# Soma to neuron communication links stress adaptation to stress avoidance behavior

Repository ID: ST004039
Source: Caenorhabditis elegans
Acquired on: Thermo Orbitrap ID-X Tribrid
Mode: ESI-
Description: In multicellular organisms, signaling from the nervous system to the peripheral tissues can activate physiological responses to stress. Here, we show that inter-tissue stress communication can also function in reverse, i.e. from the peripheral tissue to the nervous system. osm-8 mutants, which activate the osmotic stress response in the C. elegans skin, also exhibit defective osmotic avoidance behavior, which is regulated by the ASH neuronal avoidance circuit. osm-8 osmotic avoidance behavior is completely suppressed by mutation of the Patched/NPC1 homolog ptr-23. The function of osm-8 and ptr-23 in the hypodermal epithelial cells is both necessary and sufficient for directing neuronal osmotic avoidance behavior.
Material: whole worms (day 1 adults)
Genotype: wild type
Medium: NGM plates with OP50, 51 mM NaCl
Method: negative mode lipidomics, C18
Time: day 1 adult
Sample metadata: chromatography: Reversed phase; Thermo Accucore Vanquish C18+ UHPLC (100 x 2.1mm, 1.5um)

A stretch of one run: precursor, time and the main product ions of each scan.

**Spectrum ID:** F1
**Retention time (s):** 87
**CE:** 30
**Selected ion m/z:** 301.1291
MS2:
301.127: 78
284.996: 41
113.061: 26
87.009: 57
59.014: 100

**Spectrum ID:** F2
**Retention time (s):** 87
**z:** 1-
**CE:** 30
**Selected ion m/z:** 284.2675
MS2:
284.267: 100
122.060: 10
59.014: 21
59.009: 9

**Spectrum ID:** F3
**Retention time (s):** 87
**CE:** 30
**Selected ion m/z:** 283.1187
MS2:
59.014: 100

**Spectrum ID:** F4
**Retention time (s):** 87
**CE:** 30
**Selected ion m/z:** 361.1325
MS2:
361.133: 92
301.025: 33
275.872: 8
99.045: 8
59.014: 100

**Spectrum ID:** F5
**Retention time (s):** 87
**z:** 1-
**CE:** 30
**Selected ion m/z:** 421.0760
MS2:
367.089: 100
162.866: 31
137.875: 28
121.030: 58
97.066: 32
80.965: 66
61.988: 31
59.014: 79

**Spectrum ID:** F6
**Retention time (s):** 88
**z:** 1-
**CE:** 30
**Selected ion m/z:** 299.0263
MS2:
299.027: 100
282.996: 41
217.003: 52
87.009: 12
59.014: 10

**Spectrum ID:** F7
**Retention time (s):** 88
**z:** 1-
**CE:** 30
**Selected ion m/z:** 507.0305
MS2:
358.996: 5
284.974: 100
194.775: 6
140.080: 6
61.989: 12
59.014: 10

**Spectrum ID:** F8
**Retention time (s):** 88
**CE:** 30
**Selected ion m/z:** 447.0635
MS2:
236.221: 12
225.008: 100
125.935: 12
61.988: 33
59.014: 69

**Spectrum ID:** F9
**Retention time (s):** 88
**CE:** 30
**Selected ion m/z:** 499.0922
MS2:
249.204: 14
120.892: 12
112.985: 100
59.014: 34

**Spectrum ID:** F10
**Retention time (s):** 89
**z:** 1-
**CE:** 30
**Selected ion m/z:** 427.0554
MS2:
427.058: 100
367.090: 100
279.281: 32
59.014: 74
51.062: 32

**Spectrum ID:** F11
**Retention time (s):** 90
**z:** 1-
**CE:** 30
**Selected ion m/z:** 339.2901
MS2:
339.293: 100
164.027: 12
59.014: 17
51.076: 11

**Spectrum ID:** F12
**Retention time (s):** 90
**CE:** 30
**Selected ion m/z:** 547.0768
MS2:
507.806: 33
260.047: 22
61.988: 23
59.014: 100

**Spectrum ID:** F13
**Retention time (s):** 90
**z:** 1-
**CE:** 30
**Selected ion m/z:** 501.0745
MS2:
501.071: 100
499.431: 19
353.040: 64
295.296: 18
284.975: 47
275.202: 41
216.188: 18
112.986: 22
61.988: 26
59.014: 67

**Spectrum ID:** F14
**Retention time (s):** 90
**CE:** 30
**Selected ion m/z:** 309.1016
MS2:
150.989: 100
107.122: 82
88.004: 63
61.037: 69

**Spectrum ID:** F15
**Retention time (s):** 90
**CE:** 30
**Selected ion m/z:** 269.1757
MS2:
269.177: 100
262.711: 59

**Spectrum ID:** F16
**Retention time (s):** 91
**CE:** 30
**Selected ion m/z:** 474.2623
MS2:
416.793: 13
184.144: 17
178.153: 15
173.976: 14
171.007: 23
61.988: 17
59.014: 100

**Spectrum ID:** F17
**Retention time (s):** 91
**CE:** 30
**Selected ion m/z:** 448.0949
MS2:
225.010: 36
61.988: 100
59.014: 30
57.035: 22

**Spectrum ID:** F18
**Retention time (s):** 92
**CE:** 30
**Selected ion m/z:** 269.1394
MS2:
60.929: 100

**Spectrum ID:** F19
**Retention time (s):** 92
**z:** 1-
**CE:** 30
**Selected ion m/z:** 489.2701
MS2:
114.894: 33
87.009: 34
61.988: 50
59.014: 100

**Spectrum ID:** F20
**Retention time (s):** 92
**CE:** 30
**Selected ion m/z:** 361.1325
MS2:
361.132: 100
105.047: 5
71.091: 4
59.014: 23

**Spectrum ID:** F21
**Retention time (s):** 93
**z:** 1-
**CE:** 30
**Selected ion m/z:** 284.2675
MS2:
284.268: 100
100.130: 7
59.014: 12

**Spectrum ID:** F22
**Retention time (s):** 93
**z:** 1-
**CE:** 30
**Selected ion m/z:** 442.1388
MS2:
426.077: 36
358.019: 11
61.988: 100
59.014: 21

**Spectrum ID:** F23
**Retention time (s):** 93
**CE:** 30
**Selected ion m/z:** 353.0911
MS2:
293.071: 32
175.225: 10
59.014: 100

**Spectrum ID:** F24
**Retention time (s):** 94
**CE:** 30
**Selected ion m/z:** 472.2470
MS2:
422.240: 29
275.202: 100
61.988: 51
59.014: 96

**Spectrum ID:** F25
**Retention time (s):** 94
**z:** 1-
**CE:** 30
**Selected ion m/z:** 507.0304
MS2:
398.281: 4
285.014: 5
284.975: 100
147.094: 4
99.045: 4
61.988: 13
59.014: 5

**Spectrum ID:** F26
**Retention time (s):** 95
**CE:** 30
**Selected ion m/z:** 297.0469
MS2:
297.049: 100
178.866: 63
94.029: 62

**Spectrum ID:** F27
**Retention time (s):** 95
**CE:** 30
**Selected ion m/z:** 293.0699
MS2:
293.070: 100
233.104: 42
59.014: 69

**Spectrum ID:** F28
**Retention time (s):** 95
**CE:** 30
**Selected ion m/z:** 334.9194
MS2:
106.020: 59
87.009: 57
66.052: 70
61.988: 84
59.014: 100

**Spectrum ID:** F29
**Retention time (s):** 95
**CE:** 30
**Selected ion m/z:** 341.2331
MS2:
341.229: 100
121.936: 73
87.009: 73
84.046: 62
59.014: 81
57.035: 78

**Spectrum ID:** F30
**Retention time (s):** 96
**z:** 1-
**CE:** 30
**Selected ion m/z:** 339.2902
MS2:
339.293: 100
209.768: 14
153.882: 11

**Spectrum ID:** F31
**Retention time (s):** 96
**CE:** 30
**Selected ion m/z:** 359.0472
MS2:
338.680: 9
299.024: 14
240.068: 9
232.096: 9
124.985: 11
113.062: 12
95.079: 10
59.014: 100

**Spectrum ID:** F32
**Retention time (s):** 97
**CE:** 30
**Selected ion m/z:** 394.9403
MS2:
331.639: 45
206.356: 39
201.604: 39
155.355: 40
134.967: 36
126.605: 38
74.449: 50
59.014: 100

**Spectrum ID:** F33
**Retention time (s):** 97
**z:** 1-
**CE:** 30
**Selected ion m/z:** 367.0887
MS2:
367.090: 100
351.058: 12
122.077: 4
102.142: 5

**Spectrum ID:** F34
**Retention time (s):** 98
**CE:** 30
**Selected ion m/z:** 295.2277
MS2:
295.227: 100
76.874: 19

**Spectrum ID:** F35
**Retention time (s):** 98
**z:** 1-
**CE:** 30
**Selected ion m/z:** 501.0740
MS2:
501.078: 100
353.035: 42
284.976: 53
255.143: 17
136.096: 21
59.014: 51

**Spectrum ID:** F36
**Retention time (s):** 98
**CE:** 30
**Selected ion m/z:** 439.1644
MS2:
361.134: 100
153.189: 11
86.004: 10

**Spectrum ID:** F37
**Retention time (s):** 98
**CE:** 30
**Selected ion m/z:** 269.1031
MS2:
94.025: 100

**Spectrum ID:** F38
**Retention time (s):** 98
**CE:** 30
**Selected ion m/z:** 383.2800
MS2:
383.278: 73
184.118: 41
150.988: 100
59.014: 99

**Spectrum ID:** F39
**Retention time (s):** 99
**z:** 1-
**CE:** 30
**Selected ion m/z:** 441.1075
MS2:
441.107: 15
426.072: 5
425.077: 100
363.134: 6
357.014: 13
293.071: 8
276.943: 4
225.008: 9
61.989: 4
59.014: 7

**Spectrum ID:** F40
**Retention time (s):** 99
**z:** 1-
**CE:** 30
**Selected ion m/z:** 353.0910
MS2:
293.070: 34
112.077: 8
61.988: 7
59.014: 100

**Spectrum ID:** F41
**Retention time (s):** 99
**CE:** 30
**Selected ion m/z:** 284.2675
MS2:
284.266: 100
62.147: 9
61.232: 9
59.014: 23

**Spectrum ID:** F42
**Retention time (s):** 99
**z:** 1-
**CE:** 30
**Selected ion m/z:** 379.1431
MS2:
361.133: 100
97.983: 14
78.020: 12
59.014: 18

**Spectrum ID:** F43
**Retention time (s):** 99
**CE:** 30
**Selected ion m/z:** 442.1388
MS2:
426.076: 100
358.014: 20
277.857: 12
239.202: 21
113.860: 11
112.898: 11
73.076: 10
61.988: 67
59.014: 24

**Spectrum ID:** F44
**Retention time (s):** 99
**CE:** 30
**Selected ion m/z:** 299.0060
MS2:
282.998: 27
220.744: 20
217.003: 100
66.067: 19
59.014: 38

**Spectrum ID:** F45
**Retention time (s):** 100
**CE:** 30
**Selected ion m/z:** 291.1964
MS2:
291.199: 74
198.458: 72
105.303: 62
102.408: 57
74.910: 70
59.014: 100

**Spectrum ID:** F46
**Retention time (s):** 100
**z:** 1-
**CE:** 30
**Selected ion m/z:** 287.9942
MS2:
227.974: 15
95.936: 7
81.082: 6
59.014: 100

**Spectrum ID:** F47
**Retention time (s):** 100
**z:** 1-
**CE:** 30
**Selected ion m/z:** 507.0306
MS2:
358.994: 4
284.974: 100
77.917: 3
68.962: 4
61.988: 8

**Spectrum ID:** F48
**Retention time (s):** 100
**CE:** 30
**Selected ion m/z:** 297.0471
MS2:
297.049: 88
241.152: 100

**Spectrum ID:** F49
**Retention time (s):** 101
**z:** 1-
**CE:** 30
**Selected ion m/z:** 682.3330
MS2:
203.430: 7
141.017: 100
81.627: 8
76.770: 8
72.666: 9

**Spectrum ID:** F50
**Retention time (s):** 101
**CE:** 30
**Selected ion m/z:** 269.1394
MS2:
269.142: 100
85.899: 85

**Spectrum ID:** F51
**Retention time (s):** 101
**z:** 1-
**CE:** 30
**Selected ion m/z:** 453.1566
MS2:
453.157: 100
297.572: 21
250.417: 20
62.686: 19
59.014: 32
54.282: 23
50.929: 22

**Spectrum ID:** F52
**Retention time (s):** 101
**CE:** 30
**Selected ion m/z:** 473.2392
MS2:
297.812: 13
148.056: 10
97.065: 12
59.014: 100

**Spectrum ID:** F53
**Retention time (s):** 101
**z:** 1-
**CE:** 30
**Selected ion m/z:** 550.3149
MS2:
476.279: 45
258.345: 21
251.202: 100
194.679: 27
154.475: 21
73.624: 23
61.988: 42

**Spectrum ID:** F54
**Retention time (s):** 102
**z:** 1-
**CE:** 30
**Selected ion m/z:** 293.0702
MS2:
293.069: 100
233.106: 13
193.160: 14
150.030: 11
59.014: 36

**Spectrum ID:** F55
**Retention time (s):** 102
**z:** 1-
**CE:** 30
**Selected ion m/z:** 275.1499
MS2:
275.152: 64
201.068: 21
143.071: 35
78.043: 22
59.014: 100

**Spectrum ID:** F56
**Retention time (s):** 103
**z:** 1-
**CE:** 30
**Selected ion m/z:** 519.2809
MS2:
121.447: 42
116.873: 49
92.147: 47
90.801: 43
83.829: 50
59.014: 100
57.368: 49

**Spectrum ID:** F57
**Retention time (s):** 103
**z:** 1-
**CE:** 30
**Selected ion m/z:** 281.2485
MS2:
281.249: 100
237.187: 2

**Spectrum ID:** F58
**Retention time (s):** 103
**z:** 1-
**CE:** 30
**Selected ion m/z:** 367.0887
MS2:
367.089: 100
351.059: 12
295.972: 5
72.076: 5
59.014: 6

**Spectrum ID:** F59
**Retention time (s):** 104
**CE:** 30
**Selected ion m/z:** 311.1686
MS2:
311.170: 100
87.008: 11

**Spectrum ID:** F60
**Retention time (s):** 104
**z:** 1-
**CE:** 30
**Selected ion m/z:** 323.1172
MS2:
323.115: 16
260.262: 9
247.848: 8
150.989: 100
114.083: 8

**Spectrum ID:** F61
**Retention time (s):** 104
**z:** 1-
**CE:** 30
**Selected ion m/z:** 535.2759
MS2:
408.136: 95
393.827: 100
332.794: 84
172.830: 98
161.913: 88
139.044: 93

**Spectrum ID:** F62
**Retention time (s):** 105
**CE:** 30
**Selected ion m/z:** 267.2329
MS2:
267.233: 100
62.030: 5

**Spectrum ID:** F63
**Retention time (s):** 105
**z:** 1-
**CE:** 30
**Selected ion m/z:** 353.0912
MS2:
293.069: 27
220.831: 15
92.092: 16
59.014: 100

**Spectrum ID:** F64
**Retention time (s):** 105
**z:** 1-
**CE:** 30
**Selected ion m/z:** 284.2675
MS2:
284.269: 100
133.007: 9
96.017: 11
59.014: 12

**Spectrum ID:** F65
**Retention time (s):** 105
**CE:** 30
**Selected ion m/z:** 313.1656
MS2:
91.022: 45
59.014: 100

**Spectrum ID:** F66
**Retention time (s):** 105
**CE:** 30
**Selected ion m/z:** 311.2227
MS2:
311.298: 20
311.261: 22
311.223: 47
311.170: 100

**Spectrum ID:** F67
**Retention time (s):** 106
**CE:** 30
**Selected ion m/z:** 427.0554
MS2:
427.055: 100
396.920: 13
240.964: 13
111.134: 14
59.014: 35

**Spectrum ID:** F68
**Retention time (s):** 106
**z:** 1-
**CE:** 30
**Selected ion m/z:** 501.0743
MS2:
501.075: 100
451.201: 14
425.076: 27
369.135: 14
353.038: 49
284.975: 45
113.060: 24
106.007: 13
59.014: 30

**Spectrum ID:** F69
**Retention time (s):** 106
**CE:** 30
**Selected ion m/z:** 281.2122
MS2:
281.215: 100
201.971: 28

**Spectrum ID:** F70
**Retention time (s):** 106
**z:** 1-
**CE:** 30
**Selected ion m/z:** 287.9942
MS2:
227.973: 13
203.974: 12
168.904: 8
59.014: 100

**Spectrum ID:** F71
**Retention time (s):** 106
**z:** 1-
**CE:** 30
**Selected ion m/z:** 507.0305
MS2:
358.996: 4
285.975: 5
285.014: 4
284.974: 100
189.210: 2
105.919: 2
99.046: 2
61.988: 3

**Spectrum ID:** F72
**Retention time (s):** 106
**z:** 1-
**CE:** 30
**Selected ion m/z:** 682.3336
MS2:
634.668: 4
622.443: 4
371.239: 4
301.220: 4
291.790: 3
141.017: 100
77.041: 4

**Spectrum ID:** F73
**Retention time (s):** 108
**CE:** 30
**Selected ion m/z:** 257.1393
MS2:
257.141: 100
208.881: 33
155.839: 32
87.046: 31
83.050: 34
73.030: 34
59.014: 44
57.034: 39

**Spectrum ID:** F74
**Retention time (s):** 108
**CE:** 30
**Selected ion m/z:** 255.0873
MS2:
255.087: 100
109.849: 79

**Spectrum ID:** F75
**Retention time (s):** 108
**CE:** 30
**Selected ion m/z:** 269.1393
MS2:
269.141: 100
72.993: 76

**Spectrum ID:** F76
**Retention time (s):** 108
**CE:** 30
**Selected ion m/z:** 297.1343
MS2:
82.594: 100

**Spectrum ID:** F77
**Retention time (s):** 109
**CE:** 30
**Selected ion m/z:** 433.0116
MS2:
433.008: 34
284.975: 70
99.046: 46
87.009: 36
75.055: 22
59.014: 100

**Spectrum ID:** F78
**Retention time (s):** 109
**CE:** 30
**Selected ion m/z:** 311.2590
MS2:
311.261: 100
296.358: 42
188.000: 37

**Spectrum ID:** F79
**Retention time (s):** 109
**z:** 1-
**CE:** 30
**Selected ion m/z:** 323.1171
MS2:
323.118: 10
150.989: 100
121.031: 4
88.993: 3

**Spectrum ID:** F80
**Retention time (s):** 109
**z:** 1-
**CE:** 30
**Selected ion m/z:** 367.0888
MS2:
367.089: 100
351.058: 17
349.272: 6
323.259: 8
294.171: 5
237.905: 5
135.945: 4
127.979: 5
60.914: 5
59.014: 6

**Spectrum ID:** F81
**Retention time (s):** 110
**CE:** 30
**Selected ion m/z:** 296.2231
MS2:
209.192: 100
199.886: 32
197.197: 39
101.951: 32
93.960: 31
86.025: 96

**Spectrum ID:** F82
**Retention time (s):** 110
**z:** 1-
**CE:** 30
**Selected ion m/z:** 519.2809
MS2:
460.322: 34
218.851: 38
120.696: 35
60.219: 36
59.014: 100

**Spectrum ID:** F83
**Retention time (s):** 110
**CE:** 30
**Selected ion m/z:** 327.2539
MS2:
327.257: 100
233.264: 15
59.014: 38

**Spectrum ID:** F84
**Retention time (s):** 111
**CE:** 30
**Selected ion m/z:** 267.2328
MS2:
267.233: 100
230.227: 4

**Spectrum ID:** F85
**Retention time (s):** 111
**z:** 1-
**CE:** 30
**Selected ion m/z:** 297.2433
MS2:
297.243: 100
121.030: 7

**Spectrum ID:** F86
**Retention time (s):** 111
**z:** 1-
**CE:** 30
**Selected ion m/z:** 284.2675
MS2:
284.267: 100
273.587: 7
116.422: 8
92.487: 8
72.648: 8
59.014: 14

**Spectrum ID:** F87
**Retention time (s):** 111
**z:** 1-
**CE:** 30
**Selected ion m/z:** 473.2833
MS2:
473.283: 100
349.238: 5
284.837: 4
277.216: 21
158.087: 4
59.014: 32

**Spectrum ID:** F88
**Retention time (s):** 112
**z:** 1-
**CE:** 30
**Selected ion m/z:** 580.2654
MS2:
498.255: 18
358.991: 13
302.221: 11
301.218: 100
257.231: 14
250.958: 9
242.988: 10
210.947: 10
72.944: 10
61.988: 19

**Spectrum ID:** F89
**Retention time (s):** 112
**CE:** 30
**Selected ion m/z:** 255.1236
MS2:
255.125: 100
211.168: 51

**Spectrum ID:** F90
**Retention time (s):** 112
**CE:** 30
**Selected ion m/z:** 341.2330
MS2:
341.231: 80
305.983: 39
245.089: 46
224.766: 42
126.960: 44
59.014: 100

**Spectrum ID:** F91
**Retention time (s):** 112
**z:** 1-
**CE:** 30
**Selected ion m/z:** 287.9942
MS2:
227.974: 17
203.974: 10
149.807: 6
59.014: 100

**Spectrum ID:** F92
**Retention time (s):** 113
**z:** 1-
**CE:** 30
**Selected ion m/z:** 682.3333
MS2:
526.290: 5
461.248: 4
411.172: 4
407.307: 4
275.882: 5
207.084: 4
141.017: 100
117.099: 4

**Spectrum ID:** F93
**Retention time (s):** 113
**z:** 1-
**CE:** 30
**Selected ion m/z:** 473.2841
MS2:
277.217: 100
184.826: 4
80.917: 5
59.014: 15

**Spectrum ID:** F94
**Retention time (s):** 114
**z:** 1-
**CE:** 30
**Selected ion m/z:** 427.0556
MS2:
427.055: 100
405.027: 15
392.337: 16
317.864: 18
267.968: 18
93.902: 15
59.014: 50

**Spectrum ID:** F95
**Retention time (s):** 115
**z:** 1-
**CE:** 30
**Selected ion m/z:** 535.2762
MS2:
529.049: 59
444.420: 59
264.897: 69
99.045: 81
94.924: 65
61.988: 71
59.014: 100

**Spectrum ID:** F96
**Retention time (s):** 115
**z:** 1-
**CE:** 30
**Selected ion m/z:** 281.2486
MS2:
281.249: 100
95.101: 1

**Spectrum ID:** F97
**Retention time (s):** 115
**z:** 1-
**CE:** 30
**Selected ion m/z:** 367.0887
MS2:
367.089: 100
351.059: 11
299.712: 6
153.153: 6
153.055: 6
70.021: 4

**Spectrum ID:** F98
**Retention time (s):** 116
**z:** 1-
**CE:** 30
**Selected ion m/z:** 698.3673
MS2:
503.410: 12
301.218: 53
249.040: 11
115.040: 100

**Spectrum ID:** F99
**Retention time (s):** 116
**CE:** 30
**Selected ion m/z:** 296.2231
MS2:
209.192: 87
168.967: 89
86.025: 100
70.983: 88
56.087: 82

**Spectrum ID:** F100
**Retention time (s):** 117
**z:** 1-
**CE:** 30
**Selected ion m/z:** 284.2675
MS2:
284.268: 100
79.991: 13
73.013: 10
59.014: 18
57.035: 11
